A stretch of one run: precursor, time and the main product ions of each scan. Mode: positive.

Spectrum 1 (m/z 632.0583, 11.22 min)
mz,intensity
266.2790,999
282.2811,419
283.2608,661
307.1973,419
328.3384,467
341.2750,387
491.2516,403
492.7504,387
521.3942,548
623.5272,371

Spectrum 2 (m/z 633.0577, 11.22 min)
mz,intensity
238.2671,589
241.0970,615
252.1543,717
264.2671,974
291.2282,794
301.2896,845
349.1779,615
461.3369,999
462.3594,743
568.4940,666

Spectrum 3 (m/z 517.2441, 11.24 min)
mz,intensity
191.1035,203
244.0311,466
244.0446,383
246.0382,999
256.8138,368
277.2025,571
331.1008,225
385.1820,428
425.9055,233
457.2831,203

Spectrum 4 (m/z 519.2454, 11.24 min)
mz,intensity
189.1646,221
244.0362,315
245.0436,457
245.0580,362
246.0368,999
247.0528,268
294.1815,260
315.1111,252
381.1631,284
404.3814,213

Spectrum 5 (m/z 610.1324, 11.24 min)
mz,intensity
221.0794,78
266.9959,149
281.0533,208
283.0461,64
355.0704,999
356.0624,92
356.0740,200
357.0510,71
357.0722,131
473.1887,87

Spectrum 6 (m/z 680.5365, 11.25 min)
mz,intensity
297.2805,611
393.3023,999
527.6533,500
530.9993,555
578.5897,500
643.5900,597
644.5903,735

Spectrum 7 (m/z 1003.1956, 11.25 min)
mz,intensity
209.8656,508
249.1115,393
255.0076,508
327.1958,360
345.0241,884
357.0771,475
480.3597,606
567.3970,459
690.5272,557
701.5834,999

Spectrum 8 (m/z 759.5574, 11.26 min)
mz,intensity
209.1139,336
249.0919,336
265.1835,410
477.3590,336
489.3561,671
503.3459,328
503.3769,344
504.3784,999
505.3460,459
587.5002,522

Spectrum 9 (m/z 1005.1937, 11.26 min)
mz,intensity
201.1125,439
252.9895,590
341.7782,409
411.1912,363
413.2105,500
527.3026,394
648.8407,378
667.3237,999
699.6385,394
719.5328,484

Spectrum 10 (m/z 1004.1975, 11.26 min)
mz,intensity
342.0205,927
344.0151,999
472.3068,523
474.4977,547
526.1414,856
631.9777,784
784.5475,642
890.7330,547
997.9635,784
1002.5004,856

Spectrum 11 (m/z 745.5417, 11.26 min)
mz,intensity
181.0797,354
282.2523,372
309.2872,400
461.3412,709
463.3535,372
475.3373,456
475.3571,481
489.3466,463
594.5494,481
745.5393,999

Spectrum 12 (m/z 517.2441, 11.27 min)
mz,intensity
246.0399,999
313.1005,521
314.1068,315
376.3978,402
380.2807,413
385.1886,923
400.9755,304
403.0987,315
477.3106,326
480.5323,565

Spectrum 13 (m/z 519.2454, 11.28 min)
mz,intensity
161.0192,245
244.0362,224
246.0445,999
312.0952,245
371.1671,255
385.1785,377
385.2038,448
386.1884,326
433.3034,265
438.1621,234

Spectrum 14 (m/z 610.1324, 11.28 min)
mz,intensity
221.0844,169
266.9898,125
267.0096,83
267.0208,124
281.0542,130
283.2598,147
355.0724,999
356.0751,219
357.0634,115
357.0823,130

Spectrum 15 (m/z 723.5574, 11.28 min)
mz,intensity
151.0737,901
311.2893,881
340.4034,686
413.3115,979
555.2832,999
676.3429,705
682.5215,705
685.4293,881
685.4483,842
723.5490,869

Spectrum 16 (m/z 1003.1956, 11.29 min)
mz,intensity
165.0917,534
250.8039,999
281.0444,482
285.8809,448
345.2348,568
358.0834,568
488.5517,465
526.0493,482
622.4036,482
917.6932,551

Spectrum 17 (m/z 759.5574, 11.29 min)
mz,intensity
325.2492,404
391.2872,438
405.2943,584
489.3551,999
503.3641,426
503.3802,629
537.4825,471
551.5005,438
678.9173,314
692.4438,325

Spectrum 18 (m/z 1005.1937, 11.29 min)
mz,intensity
215.1042,666
249.7853,916
284.2655,666
293.1242,666
299.1322,832
339.1791,999
787.8549,916
820.5607,777
843.5455,722
959.2509,722

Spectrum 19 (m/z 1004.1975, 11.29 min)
mz,intensity
218.8339,469
230.0936,877
342.0135,510
355.7096,877
377.3211,999
394.1576,489
672.4072,591
703.5878,571
720.7029,734
877.3660,530

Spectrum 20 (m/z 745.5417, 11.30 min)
mz,intensity
281.2527,402
461.3202,999
461.3463,748
489.3385,638
489.3595,610
490.3805,468
593.5709,416
594.5569,513
615.5347,527
616.5109,554

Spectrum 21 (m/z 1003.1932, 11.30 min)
mz,intensity
291.1032,999
301.3769,591
314.2813,795
342.0274,659
357.0697,863
360.0612,863
872.3931,659
872.8631,704
988.5563,704
991.7568,727

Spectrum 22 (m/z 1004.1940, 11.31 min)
mz,intensity
241.2954,509
304.0651,584
319.1217,528
353.1924,622
407.3189,735
433.2062,660
505.6768,490
620.0577,528
636.7947,547
729.5795,999

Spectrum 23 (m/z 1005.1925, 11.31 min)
mz,intensity
241.1483,999
250.2550,287
301.2798,356
481.1889,435
595.3251,346
659.3029,297
709.5149,554
726.7295,336
842.2985,317
1003.4851,564

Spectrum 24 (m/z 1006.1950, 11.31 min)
mz,intensity
309.2773,616
327.9719,574
416.2351,552
436.2846,999
491.3264,680
496.2110,999
561.3286,829
591.3571,744
781.5449,659
845.6013,701

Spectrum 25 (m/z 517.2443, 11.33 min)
mz,intensity
180.0729,464
244.0331,446
246.0366,999
280.9980,428
381.3641,553
407.8153,571
471.3439,517
482.8770,500
484.3705,446
508.3990,803

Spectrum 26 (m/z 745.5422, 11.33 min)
mz,intensity
281.2559,596
282.2438,522
433.2799,658
461.3397,999
475.3445,845
489.3549,537
519.4396,509
594.5682,584
643.5993,522
703.5889,783

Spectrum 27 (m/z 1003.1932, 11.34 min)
mz,intensity
269.0057,620
299.0865,586
327.9726,603
341.0246,603
342.0206,999
355.0743,620
525.4147,724
556.4784,895
561.4370,724
999.0633,706

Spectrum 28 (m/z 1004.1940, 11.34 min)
mz,intensity
234.9980,886
341.2908,867
342.1426,697
345.0037,735
357.0728,678
359.0754,980
464.3524,999
679.9738,678
690.7936,678
716.0956,754

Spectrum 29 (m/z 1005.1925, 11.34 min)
mz,intensity
271.9876,574
325.8405,616
388.4427,637
433.2477,553
439.8120,616
447.6730,595
471.3366,531
562.1666,553
748.7510,553
943.8055,999

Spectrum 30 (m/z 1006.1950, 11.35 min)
mz,intensity
311.0674,611
340.9167,999
353.1278,666
357.6669,851
381.3065,444
381.4457,518
477.3634,740
630.9700,832
693.1671,463
885.7130,463

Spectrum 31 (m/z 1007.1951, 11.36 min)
mz,intensity
256.7710,611
371.2350,641
421.2881,432
754.4084,507
776.6454,477
787.6085,477
813.3782,402
813.8173,417
1005.5424,402
1007.2059,999

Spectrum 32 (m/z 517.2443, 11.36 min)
mz,intensity
239.9714,226
244.0371,207
247.0394,198
262.2511,245
312.1044,207
385.1679,198
385.1960,999
407.1814,320
417.2832,367
510.5783,480

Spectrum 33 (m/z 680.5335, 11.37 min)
mz,intensity
311.2983,815
354.3280,449
363.2706,999
668.0012,478

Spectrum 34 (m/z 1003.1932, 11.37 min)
mz,intensity
270.0432,604
281.0503,999
283.0452,770
357.0705,458
420.9956,375
447.2664,468
628.6484,437
636.7803,354
657.4285,468
766.2859,343

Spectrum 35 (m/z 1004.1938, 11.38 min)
mz,intensity
240.0292,923
317.1551,871
427.3213,717
436.2724,794
450.0962,743
605.4498,820
670.3562,871
735.8860,999
812.8138,717
946.4131,743

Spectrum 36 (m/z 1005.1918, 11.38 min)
mz,intensity
207.0718,607
269.0026,749
283.0550,838
363.1740,999
385.2034,571
501.4119,714
506.1207,928
603.4702,714
674.5182,571
708.5490,981

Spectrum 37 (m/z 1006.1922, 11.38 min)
mz,intensity
262.7485,899
305.1536,679
344.0376,659
452.3230,560
507.3369,679
699.6842,779
727.6613,999
779.6522,599
823.0645,659
889.7379,640

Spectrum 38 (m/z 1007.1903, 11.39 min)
mz,intensity
333.2503,999
438.9073,633
442.3148,901
485.4200,682
559.0534,804
619.3728,804
657.5509,658
915.0899,633
929.7793,682
963.8008,950

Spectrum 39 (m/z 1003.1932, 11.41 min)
mz,intensity
273.1779,551
283.0453,704
342.0220,551
356.0642,999
357.0823,551
374.0944,397
389.9243,538
432.0871,897
569.1879,563
587.3383,487

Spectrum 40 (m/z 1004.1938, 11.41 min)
mz,intensity
207.0362,840
283.0590,658
341.0318,613
545.4049,726
621.4165,999
659.5396,908
809.5173,840
889.6650,681
915.7274,613
986.2787,953

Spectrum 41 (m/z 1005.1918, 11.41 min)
mz,intensity
268.1466,999
308.8645,793
322.1757,852
344.0231,940
420.3410,999
497.2783,969
675.8670,999
748.4890,822
982.1738,911
1000.9291,852

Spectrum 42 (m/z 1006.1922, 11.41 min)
mz,intensity
277.2189,999
284.2709,342
342.0204,383
545.8636,328
727.6864,479
827.0038,328
848.9943,794
924.6487,507
1004.2311,547
1004.2684,589

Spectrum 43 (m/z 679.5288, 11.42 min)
mz,intensity
297.2887,999
311.0764,581
409.2394,546
498.8244,685
558.8271,801
569.1340,383
660.2067,476
667.3501,465

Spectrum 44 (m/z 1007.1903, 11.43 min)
mz,intensity
251.1275,743
313.7627,813
423.3474,906
577.4007,813
697.9322,697
971.8253,929
991.9693,674
1005.2045,627
1005.2364,720
1007.1936,999

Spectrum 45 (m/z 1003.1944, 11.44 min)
mz,intensity
207.0397,374
210.0337,319
269.0207,382
269.9946,296
281.0574,999
344.0215,296
351.1745,335
356.0617,296
357.0674,335
446.5051,499

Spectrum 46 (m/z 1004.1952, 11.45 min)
mz,intensity
345.0146,500
357.8410,457
445.3714,999
491.3075,428
495.6595,471
526.8765,385
742.0913,400
856.2345,428
946.2025,471
985.9861,485

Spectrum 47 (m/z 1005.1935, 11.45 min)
mz,intensity
264.7545,588
269.1119,823
275.8036,646
350.0781,784
362.1925,725
392.9473,999
489.8799,725
646.4937,764
998.5549,548
1003.2537,705

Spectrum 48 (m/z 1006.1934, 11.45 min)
mz,intensity
269.0454,999
333.8102,622
433.3066,603
468.2615,622
551.4288,773
708.1562,622
717.5061,735
856.2827,566
934.7834,641
1004.2584,716

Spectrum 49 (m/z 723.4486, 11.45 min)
mz,intensity
257.2484,111
407.2717,95
414.3134,68
469.2567,136
469.2805,415
495.2881,999
495.3127,147
497.2984,72
638.4026,78
685.4537,88

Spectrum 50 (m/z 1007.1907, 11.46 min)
mz,intensity
310.1353,489
429.2578,408
490.3918,428
503.0324,428
632.4820,550
635.4200,611
687.5933,999
735.5132,428
790.0557,571
790.6196,530

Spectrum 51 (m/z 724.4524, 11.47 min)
mz,intensity
349.2301,101
413.2976,118
430.1099,118
469.2785,578
470.2713,154
470.2991,140
471.3068,135
495.3000,999
496.2993,107
685.4398,182

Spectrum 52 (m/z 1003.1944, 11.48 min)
mz,intensity
267.9964,777
282.0423,650
295.1425,476
326.9931,730
343.0132,872
429.1016,999
515.2771,523
578.2781,460
749.3547,507
832.9166,476

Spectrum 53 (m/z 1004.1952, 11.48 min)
mz,intensity
272.9736,805
281.2495,674
344.0079,918
425.2355,618
477.3334,618
651.1223,693
676.6462,861
1002.2690,712
1002.4116,999
1002.5564,767

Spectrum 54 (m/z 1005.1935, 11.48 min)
mz,intensity
272.1636,679
304.2023,599
345.0201,839
384.8070,599
415.0870,519
467.3957,999
545.3090,579
682.1930,519
774.6450,540
1003.3424,819

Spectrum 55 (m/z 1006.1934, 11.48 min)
mz,intensity
273.1860,999
336.8665,790
388.8315,581
389.2271,581
489.4127,813
547.1816,767
702.8724,720
720.4431,767
729.1624,604
772.6130,697

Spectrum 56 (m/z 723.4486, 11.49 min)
mz,intensity
325.2359,349
413.3062,357
414.3261,249
469.3063,349
495.2927,823
495.3076,999
496.2961,714
513.8676,233
564.4788,629
590.3204,233

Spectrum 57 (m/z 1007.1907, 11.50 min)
mz,intensity
223.1015,578
269.0048,456
339.1277,421
339.2571,999
349.2036,456
555.1434,421
582.0189,631
688.7892,648
1005.4617,438
1007.2046,659

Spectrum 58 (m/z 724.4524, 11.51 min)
mz,intensity
172.1054,661
286.2468,346
351.1786,430
441.2448,462
469.2791,987
496.2938,483
531.9611,399
658.6277,409
685.4287,999
685.4580,386

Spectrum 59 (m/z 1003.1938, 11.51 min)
mz,intensity
209.0308,763
267.0039,708
283.0530,744
283.7956,763
325.9898,672
341.0138,999
403.3264,653
598.4343,581
619.4656,581
831.8497,635

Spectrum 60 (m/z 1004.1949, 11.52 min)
mz,intensity
300.0782,450
317.7672,279
406.2199,324
436.0926,315
611.0175,351
722.9340,324
747.5827,999
757.1629,405
948.2313,288
1002.5201,481

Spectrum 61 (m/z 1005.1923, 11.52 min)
mz,intensity
269.9820,393
271.3242,382
302.1666,314
302.1970,438
357.0780,528
525.7964,337
633.4111,314
895.2359,494
918.6624,393
1003.5896,999

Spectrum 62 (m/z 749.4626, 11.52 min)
mz,intensity
237.2257,41
311.2600,41
495.2964,999
495.3319,42
496.2868,104
496.3071,345
497.2926,83
597.9781,40

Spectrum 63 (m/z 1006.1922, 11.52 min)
mz,intensity
297.1547,862
311.3029,590
321.0620,522
324.7404,545
338.6840,522
338.8090,999
405.9234,590
505.3645,568
609.2682,522
610.2546,590

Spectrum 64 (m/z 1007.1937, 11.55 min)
mz,intensity
229.1522,595
313.1737,298
343.7245,973
383.3203,366
479.3655,321
499.3155,321
679.3279,355
794.6649,355
1005.2117,999
1007.2070,776

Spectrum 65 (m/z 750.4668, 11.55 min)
mz,intensity
310.2494,156
311.2677,211
495.2953,999
495.3158,238
496.2866,200
496.3222,125
521.3114,134
522.3115,137
546.4713,128
675.5013,118

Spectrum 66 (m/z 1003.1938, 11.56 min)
mz,intensity
211.0332,695
226.1338,785
282.0563,892
284.0485,713
336.6740,678
355.0883,999
357.0651,910
402.9860,856
520.4118,660
689.8281,856

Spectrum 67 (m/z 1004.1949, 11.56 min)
mz,intensity
295.1370,492
298.9218,579
318.7432,565
419.2354,521
447.2517,594
641.1772,536
677.7866,492
723.3698,507
759.8746,565
992.8417,999

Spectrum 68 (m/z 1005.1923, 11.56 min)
mz,intensity
213.1087,416
357.0858,402
364.0050,430
450.3378,582
519.3698,388
524.2723,527
649.4783,721
927.7725,999
1003.2700,555
1003.3199,486

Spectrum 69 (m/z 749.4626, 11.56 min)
mz,intensity
223.0933,138
293.2390,104
447.3227,127
470.2785,207
495.2860,999
495.3180,314
521.2903,274
521.3085,386
559.4058,119
602.4990,107

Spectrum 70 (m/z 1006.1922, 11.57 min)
mz,intensity
213.1112,624
283.2469,642
293.1447,999
303.3493,606
391.0678,820
399.6809,517
433.3156,749
505.3849,500
1004.0955,482
1004.3567,535

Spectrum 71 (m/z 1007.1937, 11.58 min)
mz,intensity
334.7440,558
491.3693,511
561.3692,558
649.3972,999
753.5437,836
753.6487,743
773.8393,488
891.6129,627
924.0728,465
939.5344,581

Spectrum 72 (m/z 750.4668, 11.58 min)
mz,intensity
302.3760,299
418.2676,564
446.7727,359
469.2913,342
480.7847,316
495.2924,965
495.3240,316
496.3063,667
509.3067,316
521.3123,999

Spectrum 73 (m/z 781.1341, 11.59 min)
mz,intensity
287.3202,605
489.3896,605
491.4120,576
527.3613,633
527.3768,999
640.0405,864
655.4354,633
676.4281,835
710.3329,691
767.6950,605

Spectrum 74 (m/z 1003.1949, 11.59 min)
mz,intensity
166.0542,525
229.1941,474
268.9958,711
283.0480,897
293.2411,525
331.1945,999
355.0687,745
357.0677,644
359.0848,474
405.6733,491

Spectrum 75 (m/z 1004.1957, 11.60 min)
mz,intensity
272.2354,316
283.0526,999
342.0179,316
359.0603,304
499.3991,507
734.6546,304
791.8030,327
829.6753,293
851.2108,338
889.5990,530

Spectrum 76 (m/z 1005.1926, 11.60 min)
mz,intensity
354.2408,259
393.6512,231
461.0968,196
465.2508,231
467.3449,196
577.5970,196
641.3373,266
853.6133,189
1003.4081,266
1005.1887,999

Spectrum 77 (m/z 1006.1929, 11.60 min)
mz,intensity
205.0476,631
256.9170,657
410.3535,631
414.8011,710
421.3021,631
439.2683,579
462.3929,894
646.8384,947
678.2420,999
848.2154,605

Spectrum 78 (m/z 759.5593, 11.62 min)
mz,intensity
213.1163,543
440.3491,842
463.3841,911
475.3358,981
489.3522,999
499.3541,561
503.3474,701
503.3789,824
562.0223,894
565.5286,754

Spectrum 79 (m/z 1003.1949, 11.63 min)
mz,intensity
281.0562,884
312.3080,749
315.1235,519
386.1877,711
399.8894,730
443.3881,999
592.3743,615
697.5671,538
719.5719,865
865.6251,634

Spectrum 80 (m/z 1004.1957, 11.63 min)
mz,intensity
368.3272,999
415.0232,539
476.8030,412
522.2115,412
678.4410,682
681.2952,412
738.4331,619
899.7905,603
930.5143,507
1002.3774,698

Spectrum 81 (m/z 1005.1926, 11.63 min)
mz,intensity
267.0892,916
282.0555,666
509.3323,999
663.1638,804
682.5237,721
719.4576,666
751.5779,666
756.8387,777
1003.0979,610
1003.3657,749

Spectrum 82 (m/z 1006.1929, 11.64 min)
mz,intensity
333.2852,753
347.7734,736
391.2906,473
476.7408,596
492.3219,508
651.9459,578
727.2147,771
738.5640,999
829.0922,578
920.3929,526

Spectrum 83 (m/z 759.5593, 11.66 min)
mz,intensity
475.3301,678
475.3564,714
503.3685,874
503.3947,642
517.3738,731
519.4141,696
522.3854,749
532.3967,839
565.5186,999
694.5973,928

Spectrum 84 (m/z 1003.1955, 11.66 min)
mz,intensity
264.9630,642
279.9839,588
343.0211,517
358.0696,393
360.0838,428
419.3008,393
446.3796,446
563.3499,999
608.7310,464
727.6424,393

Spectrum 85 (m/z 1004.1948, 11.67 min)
mz,intensity
240.9259,651
268.9987,586
319.0876,608
334.7136,586
601.4573,586
650.0149,673
689.5605,999
743.5843,629
781.1894,760
978.2937,608

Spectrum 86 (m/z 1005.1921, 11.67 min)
mz,intensity
298.2910,542
341.0229,440
541.5566,406
548.8582,457
550.6580,440
574.3564,593
627.2181,999
673.0504,440
724.9685,593
1003.5877,440

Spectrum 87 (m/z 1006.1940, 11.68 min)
mz,intensity
166.9364,432
181.0647,999
253.0498,409
363.2589,500
419.3518,568
488.3373,477
546.2075,727
672.2656,432
700.6024,908
726.2631,545

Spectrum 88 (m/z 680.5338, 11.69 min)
mz,intensity
221.0855,274
281.0586,381
297.2787,422
297.2898,274
341.0155,477
341.0254,999
355.0621,441
400.9770,341
409.3183,495
614.9464,421

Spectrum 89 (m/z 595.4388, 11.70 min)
mz,intensity
253.2340,631
256.2436,815
271.2445,578
278.3374,631
317.2128,999
335.2945,605
406.2597,868
465.3033,710
473.7752,736
584.0089,605

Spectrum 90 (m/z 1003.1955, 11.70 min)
mz,intensity
221.0945,491
288.3471,543
343.0299,999
429.0822,771
580.2344,421
643.5333,473
710.4360,421
716.7095,508
748.5314,561
774.5530,421

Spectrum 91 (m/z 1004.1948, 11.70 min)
mz,intensity
311.3041,424
337.2845,452
341.2632,561
408.4280,452
485.3104,356
491.9156,383
595.2534,356
644.6100,328
646.2289,999
920.1010,438

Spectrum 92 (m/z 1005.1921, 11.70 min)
mz,intensity
166.0407,424
256.2951,356
483.3033,424
577.3501,397
582.4626,411
635.3579,411
667.3130,561
691.4670,329
801.6922,329
999.5079,999

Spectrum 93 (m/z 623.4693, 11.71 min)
mz,intensity
175.0643,710
186.1510,999
194.0833,821
265.1502,688
401.1915,754
493.3860,666
521.5278,754
528.7643,754
605.4139,954
617.3864,644

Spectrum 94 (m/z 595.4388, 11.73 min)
mz,intensity
271.1683,599
281.0641,685
307.1925,570
311.2971,941
408.3404,656
413.2087,885
422.2272,685
461.1401,599
531.3496,970
554.3528,999

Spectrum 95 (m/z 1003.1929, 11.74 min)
mz,intensity
208.0306,875
208.0387,999
266.9951,784
284.0428,588
344.0200,868
376.8898,588
695.4749,616
763.5456,812
778.4818,756
891.9010,812

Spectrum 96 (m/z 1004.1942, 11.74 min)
mz,intensity
313.2824,464
337.1623,999
399.4489,295
419.3094,380
427.3145,422
460.1289,422
467.3692,422
512.3587,366
561.0082,309
784.2004,324

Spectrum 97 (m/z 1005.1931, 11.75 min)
mz,intensity
197.1550,436
262.1616,418
510.2188,381
539.3403,400
661.5635,345
751.5860,363
832.5630,400
875.7119,999
991.5179,327
1005.1940,836

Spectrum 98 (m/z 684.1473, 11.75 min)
mz,intensity
207.0361,532
221.0840,569
281.0478,225
341.0107,999
341.0287,985
342.0212,369
343.0080,252
355.0693,707
400.9901,430
429.0873,276

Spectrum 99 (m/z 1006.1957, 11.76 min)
mz,intensity
339.1594,381
393.2139,545
425.2747,436
449.3181,599
535.3709,436
667.5458,436
745.5764,508
775.5279,999
805.6611,490
1004.3533,545

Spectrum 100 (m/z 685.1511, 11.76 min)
mz,intensity
207.0344,482
221.0832,526
267.0010,444
281.0478,451
341.0126,429
341.0255,999
342.0167,477
355.0725,533
429.0814,229
429.0957,564

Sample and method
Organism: Zostera marina
Material: leaf
Extract: leaf surface, isopropanol dipping
Method: UPLC-QTOF DDA MS/MS, 1 uL injection
Data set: Zostera 171106 CDWpeak 150-1200mz
